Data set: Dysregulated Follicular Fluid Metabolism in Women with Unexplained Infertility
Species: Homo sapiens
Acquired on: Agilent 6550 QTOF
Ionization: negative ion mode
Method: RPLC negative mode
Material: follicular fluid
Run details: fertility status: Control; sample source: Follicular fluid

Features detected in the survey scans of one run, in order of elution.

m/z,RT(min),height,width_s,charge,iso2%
322.9876,5.41,7.6e2,19,-,-
290.9877,5.41,7.5e2,8,-,-
300.9916,5.41,7.3e2,15,-,-
293.1351,5.41,4.4e2,9,-,-
541.2046,5.42,1.1e3,14,-,-
563.1884,5.42,7.8e2,23,-,-
186.8714,5.42,6.6e2,30,-,-
264.9857,5.42,6.5e2,4,-,-
389.1753,5.42,6.3e2,10,-,-
460.9846,5.42,5.4e2,8,-,-
406.8980,5.42,5.4e2,32,-,-
355.1542,5.42,5.3e2,18,-,-
200.9955,5.42,4.6e2,29,-,-
533.1287,5.42,3.3e2,7,-,-
346.8889,5.42,3.1e2,14,-,-
155.8619,5.44,2.8e3,191,-,-
136.8877,5.44,1.8e3,22,-,-
380.9919,5.44,7.4e2,16,-,-
122.8916,5.44,6.2e2,70,-,-
388.9890,5.44,6.1e2,11,-,-
256.9785,5.44,6.1e2,7,-,-
224.9941,5.44,6.0e2,37,-,-
138.9183,5.44,5.5e2,67,-,-
288.9856,5.44,5.1e2,10,-,-
118.0272,5.44,4.5e2,70,-,-
266.8817,5.44,3.8e2,16,-,-
423.1303,5.46,2.6e3,24,-,-
184.8745,5.46,1.2e3,69,-,-
159.8434,5.46,8.0e2,21,-,-
434.0025,5.46,7.4e2,33,-,-
432.0073,5.46,7.1e2,13,-,-
407.1547,5.46,6.4e2,21,-,-
400.9894,5.46,6.2e2,8,-,-
158.8901,5.46,5.5e2,17,-,-
130.9895,5.46,5.3e2,14,-,-
208.9327,5.46,5.1e2,31,-,-
161.0111,5.46,4.8e2,26,-,-
264.7736,5.46,4.4e2,16,-,-
200.9166,5.46,3.2e2,7,-,-
351.1193,5.50,2.7e3,42,-,-
278.9855,5.50,1.1e3,40,-,-
237.0881,5.50,9.9e2,10,-,-
455.0070,5.50,8.4e2,24,-,-
240.9863,5.50,7.0e2,6,-,-
443.1432,5.50,6.0e2,9,-,-
543.2084,5.50,5.2e2,21,-,-
142.9473,5.50,4.5e2,21,-,-
164.9254,5.50,4.2e2,11,-,-
340.9864,5.53,9.5e2,20,-,-
282.9792,5.53,8.8e2,14,-,-
276.9868,5.53,8.0e2,33,-,-
432.0022,5.53,7.9e2,38,-,-
225.8419,5.53,7.7e2,70,-,-
504.9985,5.53,5.7e2,18,-,-
128.9940,5.53,5.3e2,46,-,-
143.8639,5.53,5.0e2,18,-,-
152.9931,5.53,4.6e2,21,-,-
513.0072,5.53,4.5e2,20,-,-
522.9989,5.53,4.2e2,7,-,-
226.8637,5.55,8.4e2,96,-,-
330.9184,5.55,8.1e2,34,-,-
374.9899,5.55,7.8e2,19,-,-
345.1425,5.55,7.4e2,22,-,-
424.1339,5.55,7.1e2,18,-,-
444.9896,5.55,6.3e2,14,-,-
422.1374,5.56,1.7e3,26,-,-
222.8441,5.56,8.5e2,12,-,-
132.9183,5.56,7.7e2,185,-,-
466.9989,5.56,6.9e2,13,-,-
312.8278,5.56,6.5e2,10,-,-
470.9938,5.56,6.0e2,24,-,-
164.9920,5.56,4.3e2,7,-,-
304.9834,5.58,1.1e3,45,-,-
432.9945,5.58,9.2e2,38,-,-
177.8394,5.58,8.4e2,40,-,-
220.9819,5.58,8.0e2,22,-,-
412.9883,5.58,7.7e2,22,-,-
372.9878,5.58,7.4e2,13,-,-
180.9833,5.58,7.2e2,12,-,-
209.9881,5.58,7.1e2,27,-,-
172.9243,5.58,6.6e2,13,-,-
350.1052,5.58,6.4e2,5,-,-
430.9849,5.58,6.3e2,8,-,-
248.9920,5.60,8.1e2,41,-,-
418.9958,5.60,7.8e2,8,-,-
384.9916,5.60,7.5e2,12,-,-
473.0001,5.60,7.5e2,9,-,-
352.1248,5.60,6.6e2,29,-,-
462.1698,5.60,6.1e2,27,-,-
131.8887,5.60,5.4e2,12,-,-
398.0614,5.60,4.7e2,7,-,-
234.9954,5.60,4.6e2,7,-,-
220.8445,5.60,4.5e2,6,-,-
529.0238,5.60,4.5e2,9,-,-
136.8856,5.61,1.4e3,15,-,-
170.9846,5.61,8.9e2,11,-,-
379.1173,5.61,8.6e2,12,-,-
245.0888,5.61,7.1e2,37,-,-
469.0066,5.61,6.4e2,13,-,-
486.9966,5.61,5.9e2,15,-,-
